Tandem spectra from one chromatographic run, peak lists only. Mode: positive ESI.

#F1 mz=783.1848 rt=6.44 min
123.087:15 124.080:8 157.114:9 224.064:22 234.986:9 282.987:10 285.016:9 372.119:11 416.030:9 608.393:11 663.440:11 702.252:9 781.186:100 783.184:66

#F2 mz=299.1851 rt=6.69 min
133.092:8 196.140:9 210.069:6 215.888:7 217.130:8 230.886:10 239.146:8 241.211:8 244.180:6 251.910:10 266.956:8 280.175:8 283.177:7 299.183:100

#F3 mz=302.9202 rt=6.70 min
191.886:33 193.843:40 219.991:29 234.890:39 244.907:42 259.875:28 261.892:29 262.885:51 262.913:30 280.898:100 281.902:31 298.918:28 301.150:37 301.186:43

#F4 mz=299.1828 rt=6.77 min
127.097:8 133.083:6 175.059:5 230.875:5 235.895:5 236.214:6 243.098:5 253.172:18 254.245:10 257.104:8 293.930:6 295.917:10 299.185:100

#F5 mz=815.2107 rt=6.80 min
167.057:9 239.098:23 281.050:10 285.013:12 299.064:56 300.063:11 355.070:100 356.071:25 357.074:13 359.030:23 416.022:10 429.092:8 438.293:10 503.114:11

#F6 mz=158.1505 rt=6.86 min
83.042:6 102.088:14 115.959:14 117.952:9 133.971:9 148.957:7 158.150:100

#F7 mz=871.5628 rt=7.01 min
186.127:24 533.263:48 534.279:21 534.424:16 551.509:17 559.946:16 593.277:100 594.288:23 624.080:17 677.416:23 696.996:17 761.989:17 828.833:18 839.403:21

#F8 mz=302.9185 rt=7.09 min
209.896:39 219.882:18 234.894:47 238.904:17 245.896:22 252.904:67 261.892:20 262.887:62 263.887:21 278.897:17 279.902:20 280.899:100 281.895:20 300.906:33

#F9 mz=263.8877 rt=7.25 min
115.962:7 118.964:8 137.045:7 148.960:6 150.954:10 170.963:7 171.973:10 176.074:6 177.862:6 235.899:12 239.910:7 240.868:10 262.135:100 263.889:23

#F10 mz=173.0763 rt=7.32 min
133.929:16 134.062:5 173.078:100

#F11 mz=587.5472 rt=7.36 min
211.067:7 341.044:6 361.812:6 411.970:6 413.968:5 419.046:9 451.158:6 557.951:6 557.979:6 558.020:9 571.353:8 585.460:10 586.040:11 587.553:100

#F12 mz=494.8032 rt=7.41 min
208.879:18 314.815:27 318.788:58 336.806:26 337.800:13 354.818:14 381.804:46 409.790:13 415.813:13 426.805:17 471.799:32 487.819:26 489.803:100 490.786:15

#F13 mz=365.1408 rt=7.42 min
138.064:50 140.104:62 169.085:69 205.083:69 235.067:100 295.095:69 306.903:59 307.027:62 320.909:59 363.219:78 363.284:56

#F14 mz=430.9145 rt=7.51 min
90.971:24 158.961:33 226.917:14 226.951:100 227.954:3 294.939:6 296.856:2 428.207:3

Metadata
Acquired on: maXis
Sample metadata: run type: blank
Project: DrugMetabolism
Repository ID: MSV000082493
